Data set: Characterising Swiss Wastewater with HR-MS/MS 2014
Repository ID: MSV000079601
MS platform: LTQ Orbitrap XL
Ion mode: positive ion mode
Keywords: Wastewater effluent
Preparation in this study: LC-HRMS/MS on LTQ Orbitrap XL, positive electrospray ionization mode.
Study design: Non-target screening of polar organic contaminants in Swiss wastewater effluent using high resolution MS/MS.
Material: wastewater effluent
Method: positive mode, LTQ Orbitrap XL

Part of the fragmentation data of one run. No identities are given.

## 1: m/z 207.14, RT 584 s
# major, above 20% of base peak
133.0522, 146.9418, 150.9435, 158.8883, 160.8981, 179.1382, 189.0053
# minor, below 20%
72.0240, 119.0331, 123.0864, 128.9971, 130.8937, 134.9800, 136.9691, 149.1316, 162.9633, 164.9807, 171.0228, 175.1079, 177.0384, 190.2126, 191.9994

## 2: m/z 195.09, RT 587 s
# major, above 20% of base peak
137.9144, 148.8319, 166.9147, 177.0251
# minor, below 20%
88.9458, 94.9898, 100.8667, 108.9540, 120.9445, 124.9975, 132.9749, 134.9990, 151.0327, 153.0486, 158.9497, 162.9946, 165.1387, 177.8974, 179.0541, 179.8918

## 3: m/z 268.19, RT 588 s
# major, above 20% of base peak
233.1509, 249.9456, 251.0193
# minor, below 20%
164.0546, 180.8532, 181.9994, 189.9664, 190.9892, 209.0168, 210.0184, 211.8952, 222.0580, 224.1261, 225.9588, 236.0224, 237.0846, 237.9897, 239.0440, 240.0496, 253.0414

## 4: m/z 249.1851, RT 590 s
# major, above 20% of base peak
133.1009, 147.1165, 161.0959, 175.1116, 189.1635, 191.1427, 231.1742
# minor, below 20%
119.0487, 119.0852, 131.0853, 135.1167, 145.1007, 161.1324, 171.1165, 173.1324, 187.1479, 189.1272, 205.1584, 207.1379, 207.1745, 213.1634, 249.1846

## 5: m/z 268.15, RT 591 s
# major, above 20% of base peak
232.9385, 238.0325, 250.0322, 250.9738
# minor, below 20%
140.9910, 187.8896, 189.1092, 205.1388, 207.9361, 209.1210, 210.0594, 212.0364, 222.1509, 224.1030, 225.0722, 226.0646, 232.1296, 235.9202, 240.1071, 253.0782

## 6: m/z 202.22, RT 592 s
# major, above 20% of base peak
145.8787, 174.0520, 183.9978, 184.9630
# minor, below 20%
95.8791, 119.0825, 124.0190, 127.9930, 131.9961, 142.0145, 156.1069, 156.8922, 158.0446, 160.0550, 170.0863, 172.9570, 186.1116, 186.9704

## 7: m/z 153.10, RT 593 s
# major, above 20% of base peak
96.9909, 120.8894, 134.9226
# minor, below 20%
83.9822, 92.9276, 95.0306, 107.0870, 108.9451, 111.0800, 125.0712, 135.9392, 138.8992

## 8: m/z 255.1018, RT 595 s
# major, above 20% of base peak
208.9987, 236.9909
# minor, below 20%
194.9222, 199.0899, 211.0616, 212.9650, 219.0556, 222.9093, 226.9661, 238.0081

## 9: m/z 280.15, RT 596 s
# major, above 20% of base peak
201.0167, 201.9082, 248.0150, 261.9401, 262.9809
# minor, below 20%
206.0796, 211.9344, 217.1516, 219.9707, 223.9155, 234.0901, 236.9787, 244.0225, 245.0890, 246.9380, 252.0414

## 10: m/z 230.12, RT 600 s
# major, above 20% of base peak
144.9421, 185.0226, 187.9663, 211.9381
# minor, below 20%
83.8647, 85.8684, 97.9764, 99.9085, 116.8390, 119.0281, 145.9112, 157.0551, 173.8301, 183.9758, 187.0922, 195.1802, 201.8784, 212.9839

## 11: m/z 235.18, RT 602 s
# major, above 20% of base peak
178.9531
# minor, below 20%
146.9999, 160.9991, 174.8864, 188.9691, 192.9765, 207.0829, 216.9625

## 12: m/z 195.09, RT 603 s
# major, above 20% of base peak
137.9085, 148.9429, 167.0637, 177.0253
# minor, below 20%
89.0318, 96.9397, 106.9813, 121.0241, 121.9864, 125.0054, 133.0806, 135.0001, 136.0305, 138.9805, 151.0626, 153.0912, 166.1324, 179.9137

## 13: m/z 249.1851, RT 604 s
# major, above 20% of base peak
170.9216, 190.9936, 231.0193
# minor, below 20%
166.9142, 172.9204, 174.9375, 187.0570, 189.0107, 192.9661, 202.9234, 205.0931, 207.0190, 213.0542

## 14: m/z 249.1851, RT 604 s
# major, above 20% of base peak
119.0852, 121.1009, 133.1008, 147.1164, 161.0958, 161.1321, 171.1025, 175.1115, 189.1635, 191.1430, 231.1740
# minor, below 20%
107.0853, 131.0853, 135.0800, 135.1165, 145.1005, 163.1118, 167.1074, 173.1323, 189.1268, 207.1747, 213.1641

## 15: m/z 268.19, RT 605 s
# major, above 20% of base peak
232.9984, 240.0581, 250.0511, 250.9353
# minor, below 20%
182.0766, 182.9162, 187.0053, 190.1291, 191.1004, 194.1715, 197.0880, 204.9905, 207.9191, 209.0123, 212.0737, 222.0877, 223.1940, 224.0571, 229.9180, 231.9110, 236.1207, 252.8572

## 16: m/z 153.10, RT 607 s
# major, above 20% of base peak
134.8768, 136.0822
# minor, below 20%
83.8990, 92.9994, 94.9682, 96.8927, 106.9011, 111.0130, 123.8478, 124.9952

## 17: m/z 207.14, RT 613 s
# major, above 20% of base peak
88.8860, 132.9236, 145.0247, 147.0462, 150.8993, 161.0399, 164.9297, 175.0541, 179.0769, 189.0345
# minor, below 20%
72.0100, 95.0531, 106.9904, 128.9982, 130.9956, 131.9023, 134.0506, 137.0588, 149.0529, 162.0983, 162.9451, 190.0889

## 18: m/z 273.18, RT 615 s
# major, above 20% of base peak
227.0474, 255.0613
# minor, below 20%
153.0612, 158.9454, 167.0206, 171.0156, 184.9305, 189.0410, 202.0031, 202.9541, 209.1044, 211.1093, 212.8774, 215.0356, 217.0788, 229.0103, 231.0315, 237.0523, 243.1336, 245.0892, 255.8769, 258.0653

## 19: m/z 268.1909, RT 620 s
# major, above 20% of base peak
232.9925, 250.0437, 251.0272
# minor, below 20%
115.9024, 186.9780, 191.0174, 192.0157, 205.1237, 206.1264, 208.0639, 209.0307, 212.1023, 221.9893, 222.9313, 224.1590, 225.1405, 226.1624, 236.0636, 236.9255, 238.0660, 240.0672, 253.0368

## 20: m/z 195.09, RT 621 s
# major, above 20% of base peak
137.9036, 148.8613, 176.9924
# minor, below 20%
89.0198, 120.9334, 133.0358, 135.0784, 139.0937, 152.9316, 162.8584, 166.9016, 178.0034, 180.0682

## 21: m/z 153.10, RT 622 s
# major, above 20% of base peak
84.0166, 95.0417, 96.9971, 106.8875, 108.9259, 120.9778, 125.0613, 134.9891, 135.9902
# minor, below 20%
70.0366, 92.9495, 122.8825

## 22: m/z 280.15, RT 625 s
# major, above 20% of base peak
247.9026, 262.1318
# minor, below 20%
133.9418, 174.9856, 211.9777, 216.9123, 219.9752, 244.9632, 247.0209, 252.0978, 262.9706, 265.1461

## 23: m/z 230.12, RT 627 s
# major, above 20% of base peak
97.8694, 116.9187, 118.8963, 125.9166, 137.9139, 144.9345, 173.9726, 184.9593, 212.0167
# minor, below 20%
69.9304, 83.9187, 85.8813, 109.9196, 133.0572, 143.0788, 156.8879, 184.0084, 187.0783, 187.9552, 194.9183, 202.0067, 213.0401

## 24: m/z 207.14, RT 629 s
# major, above 20% of base peak
133.0022, 147.0372, 150.9190, 160.9770, 164.9568, 174.9417, 178.9867, 188.9758
# minor, below 20%
71.9637, 88.9095, 107.0171, 118.9126, 120.0397, 122.9137, 129.1119, 132.0677, 137.1029, 145.0758, 149.0593, 161.8466, 162.9128, 192.0700

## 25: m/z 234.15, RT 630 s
# major, above 20% of base peak
177.8991, 187.9773, 216.9108
# minor, below 20%
148.0566, 160.0087, 192.0186, 205.9728, 216.0278

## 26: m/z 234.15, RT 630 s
# major, above 20% of base peak
173.0913, 188.1148
# minor, below 20%
72.9684, 156.0885, 157.0967, 158.0719, 158.1045, 178.0794, 234.1519

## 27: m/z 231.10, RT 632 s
# major, above 20% of base peak
184.9149, 212.9203
# minor, below 20%
97.8525, 117.9788, 119.0897, 138.9266, 144.9534, 146.0614, 154.9024, 160.9471, 171.0614, 173.0707, 174.8858, 186.1639, 186.9483, 188.9873, 202.9110, 213.9764

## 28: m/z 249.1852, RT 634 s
# major, above 20% of base peak
175.0082, 188.9705, 231.0206
# minor, below 20%
132.9628, 146.9568, 160.8973, 167.0394, 171.0241, 172.9688, 178.9835, 187.0142, 191.0250, 192.9635, 202.9747, 207.0272, 213.0175

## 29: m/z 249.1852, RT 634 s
# major, above 20% of base peak
107.0853, 119.0851, 121.1008, 123.1165, 133.1009, 135.1163, 145.1007, 147.1167, 149.1320, 159.1167, 161.0959, 161.1322, 173.1325, 175.1110, 175.1482, 177.1272, 187.1481, 189.1273, 189.1636, 191.1434, 207.1753, 231.1739

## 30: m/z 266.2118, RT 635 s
# major, above 20% of base peak
233.0736, 249.9896, 251.0518
# minor, below 20%
136.0343, 164.9874, 169.0701, 178.0239, 181.9467, 190.0691, 191.1002, 206.9701, 208.1724, 209.0331, 211.9855, 222.1104, 223.8267, 224.8592, 226.1403, 232.0047, 236.1393, 240.0322, 252.9733

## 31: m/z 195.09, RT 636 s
# major, above 20% of base peak
135.0518, 137.9216, 149.0266, 176.9661
# minor, below 20%
88.9271, 124.9856, 127.0792, 133.0896, 138.8941, 151.1201, 152.9053, 158.9653, 163.0154, 167.0368, 178.0341, 180.0748

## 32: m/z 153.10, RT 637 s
# major, above 20% of base peak
83.0493, 83.9934, 95.0221, 108.9262, 124.8590, 134.9617, 135.9204
# minor, below 20%
70.9518, 78.9576, 92.8891, 107.9566, 111.0171

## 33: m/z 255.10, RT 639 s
# major, above 20% of base peak
194.9489, 213.0095, 222.8951, 237.0426
# minor, below 20%
122.9013, 124.0765, 143.0545, 168.9405, 181.0067, 193.0631, 194.0808, 199.0080, 205.0224, 209.1255, 210.9865, 219.1848, 227.1011, 238.0275

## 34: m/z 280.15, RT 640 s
# major, above 20% of base peak
219.9772, 244.9810, 247.9854, 252.0551, 262.0484, 263.1003
# minor, below 20%
121.0322, 142.9202, 171.0711, 194.2148, 195.0804, 196.2013, 201.7925, 211.9851, 216.1256, 217.0865, 221.2593, 233.9387, 236.1340, 237.0990, 238.0380, 246.9418

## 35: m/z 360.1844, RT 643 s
# major, above 20% of base peak
275.9574, 316.0278, 344.0046
# minor, below 20%
229.1723, 326.7633, 345.1203

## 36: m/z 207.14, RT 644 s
# major, above 20% of base peak
129.1334, 132.8879, 151.0253, 161.0195, 165.0556, 178.9744, 189.0266
# minor, below 20%
72.0519, 88.9435, 95.0830, 118.9883, 123.0647, 135.1045, 136.9726, 137.9561, 145.1518, 147.0368, 148.9210, 163.1478, 174.9919, 189.9068, 192.1325

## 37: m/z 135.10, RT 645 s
# major, above 20% of base peak
89.8532, 102.8402, 107.0200
# minor, below 20%
58.8615, 73.2006, 93.1667, 119.2111

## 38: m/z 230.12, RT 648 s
# major, above 20% of base peak
97.8874, 137.8867, 144.9425, 170.9410, 173.9371, 184.0246, 187.9492, 202.0832, 212.0059, 213.0447
# minor, below 20%
83.9217, 85.9150, 116.9202, 118.9059, 123.9598, 143.0272, 157.0842, 167.9805, 187.0752, 194.9678, 198.0285, 214.9335

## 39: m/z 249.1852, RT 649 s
# major, above 20% of base peak
174.9565, 189.0198, 192.9065, 230.9934
# minor, below 20%
120.9968, 132.9536, 147.0425, 158.9838, 160.9483, 167.0296, 170.9094, 173.0638, 187.0688, 190.9905, 202.9676, 205.1877, 207.0260, 213.1113, 221.1202

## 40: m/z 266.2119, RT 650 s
# major, above 20% of base peak
232.9458, 250.0085, 251.0026
# minor, below 20%
158.9258, 176.9354, 182.0717, 191.0647, 208.0803, 212.0512, 222.1182, 223.1725, 223.8507, 236.0265, 237.0238

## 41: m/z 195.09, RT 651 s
# major, above 20% of base peak
134.8945, 137.8957, 148.9882, 162.9576, 166.9657, 176.9901
# minor, below 20%
88.9637, 92.9102, 94.9608, 97.0520, 106.8612, 109.9796, 120.9015, 125.0056, 132.9347, 150.9269, 152.1032, 153.0758, 159.0263, 165.0553, 177.8436, 180.0387

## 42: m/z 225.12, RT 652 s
# major, above 20% of base peak
168.9007, 206.9008, 208.8511
# minor, below 20%
99.9892, 118.9681, 124.9524, 132.8958, 137.0383, 147.1035, 154.8687, 161.0670, 163.0367, 165.0968, 178.9584, 181.0721, 183.0344, 188.9924, 192.9395, 195.0632, 195.9422, 197.0606, 207.9343

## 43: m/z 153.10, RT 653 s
# major, above 20% of base peak
95.0210, 106.8965, 108.9346, 111.0736, 121.0156, 125.1018, 134.9436, 136.0855
# minor, below 20%
66.9621, 80.9061, 83.9974, 92.9771, 138.9554

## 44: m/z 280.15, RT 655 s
# major, above 20% of base peak
219.9703, 234.1066, 245.0478, 248.0965, 252.1628, 261.9786, 262.8457
# minor, below 20%
105.0897, 142.9051, 201.0990, 201.9766, 203.0746, 205.0900, 209.1391, 212.0014, 223.9624, 235.0636, 235.9659, 237.1468, 238.0090, 243.8196, 264.9973

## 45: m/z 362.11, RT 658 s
# major, above 20% of base peak
315.9778, 344.1193
# minor, below 20%
275.9777, 300.2243, 327.1001, 345.0434

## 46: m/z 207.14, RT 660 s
# major, above 20% of base peak
132.9718, 145.1025, 146.9197, 148.9191, 150.9394, 161.1054, 164.9463, 174.8330, 178.9365, 188.9547
# minor, below 20%
71.9567, 88.9827, 105.0530, 117.1000, 128.9828, 131.9417, 135.0428, 136.9681, 163.1057, 171.1634, 191.1564, 192.1041

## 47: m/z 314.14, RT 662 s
# major, above 20% of base peak
165.9721, 267.9780, 295.9787
# minor, below 20%
138.0042, 148.8948, 254.1139, 282.2224, 285.1411, 286.0305, 297.0075

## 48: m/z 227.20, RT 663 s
# major, above 20% of base peak
194.9924, 208.9939
# minor, below 20%
139.0803, 149.1154, 152.9896, 162.9746, 166.9293, 171.0597, 177.1193, 180.9484, 183.1155, 184.9677, 190.9783, 199.0668

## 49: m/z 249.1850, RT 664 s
# major, above 20% of base peak
175.0563, 189.0337, 213.0122, 231.0165
# minor, below 20%
146.9643, 160.9150, 163.0899, 166.9687, 173.0498, 176.9702, 187.0152, 190.9849, 193.0986, 202.9498, 205.1498, 207.0524, 217.1805, 231.9206

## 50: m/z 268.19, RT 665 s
# major, above 20% of base peak
232.9994, 250.1552, 251.0519
# minor, below 20%
157.2033, 187.0055, 188.1470, 194.0055, 194.8788, 212.1902, 218.0641, 221.9347, 224.1714, 226.0312, 235.8823, 240.0816, 252.9153

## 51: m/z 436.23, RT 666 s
# major, above 20% of base peak
407.9599, 418.0767, 427.0157
# minor, below 20%
207.1842, 235.0437, 291.1225, 306.0993, 362.1913, 391.0675, 400.2542, 401.1327, 418.6681, 419.2274

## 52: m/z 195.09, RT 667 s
# major, above 20% of base peak
108.9450, 110.9126, 133.0177, 135.0137, 137.9263, 148.9625, 163.0535, 167.0366, 176.9077
# minor, below 20%
82.9841, 89.0085, 92.9199, 96.9515, 107.0909, 120.9374, 122.1164, 138.9754, 151.0139, 151.9551, 153.0049, 158.8761, 177.9431

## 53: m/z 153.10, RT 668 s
# major, above 20% of base peak
83.9462, 109.0020, 120.9350, 125.0669, 135.0642, 135.9680
# minor, below 20%
68.9881, 70.0269, 79.0275, 97.0963, 106.8720, 138.9463

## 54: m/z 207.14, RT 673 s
# major, above 20% of base peak
132.9682, 146.9117, 149.0261, 151.0229, 161.0911, 162.9707, 165.0319, 178.9984, 189.0738
# minor, below 20%
71.9499, 88.9871, 110.9811, 119.0491, 122.9848, 129.1038, 132.0021, 137.0875, 145.0430, 174.9180, 177.1152, 191.1446, 192.0345

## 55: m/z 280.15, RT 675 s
# major, above 20% of base peak
212.0931, 224.0757, 234.0385, 244.9600, 248.0311, 251.9774, 261.9879, 263.0745, 265.1016
# minor, below 20%
151.9883, 153.9137, 195.0359, 196.0077, 196.9499, 200.9714, 202.0797, 205.8745, 217.9188, 220.0149, 238.1649, 244.0385, 247.2666

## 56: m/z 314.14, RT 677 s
# major, above 20% of base peak
165.9642, 296.0357
# minor, below 20%
137.9884, 148.9232, 254.0373, 256.1530, 267.9851, 269.8604, 281.8756, 286.1163, 296.9074

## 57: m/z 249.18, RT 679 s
# major, above 20% of base peak
174.9713, 189.0630, 231.0062
# minor, below 20%
150.8297, 160.9742, 173.1169, 187.0757, 191.1979, 193.0655, 203.0529, 205.0465, 207.0494, 212.9900, 217.2139, 221.0718, 232.1117

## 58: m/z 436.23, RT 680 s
# major, above 20% of base peak
408.0858, 418.1068, 426.9720
# minor, below 20%
235.0808, 305.9871, 362.2008, 390.1610, 419.0575

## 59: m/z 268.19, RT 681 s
# major, above 20% of base peak
211.8555, 222.1198, 225.9343, 240.0126, 249.9453, 251.1062
# minor, below 20%
115.8935, 143.0329, 162.0811, 183.0141, 187.0792, 190.0721, 191.1175, 195.0374, 207.1189, 208.0373, 231.9396, 232.9841, 236.0648, 236.7500, 239.2520, 252.9418

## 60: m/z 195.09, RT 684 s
# major, above 20% of base peak
137.9589, 149.0208, 162.9355, 166.8985, 176.9854
# minor, below 20%
88.9456, 95.0529, 107.0008, 110.8927, 120.9612, 123.1489, 125.0687, 132.8996, 136.9827, 138.9923, 152.8626, 158.9355, 164.9542, 179.8577

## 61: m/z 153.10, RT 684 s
# major, above 20% of base peak
83.9312, 93.0021, 107.0141, 110.9471, 120.8506, 134.9454
# minor, below 20%
66.9497, 94.9337, 108.8737, 124.9767

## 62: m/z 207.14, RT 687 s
# major, above 20% of base peak
88.9095, 133.0614, 146.9196, 150.9991, 161.0602, 164.8577, 178.9962, 189.0583
# minor, below 20%
72.0318, 96.9627, 110.9739, 118.9993, 129.0660, 131.9454, 135.0128, 139.0856, 142.8610, 145.0481, 148.9840, 162.1629, 163.0305, 174.9887

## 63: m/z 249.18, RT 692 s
# major, above 20% of base peak
174.9243, 230.9945
# minor, below 20%
134.9764, 161.0016, 173.0064, 188.9997, 191.0814, 192.9574, 203.0296, 205.0147, 206.9651, 213.0287, 217.1139, 220.8040, 232.0216
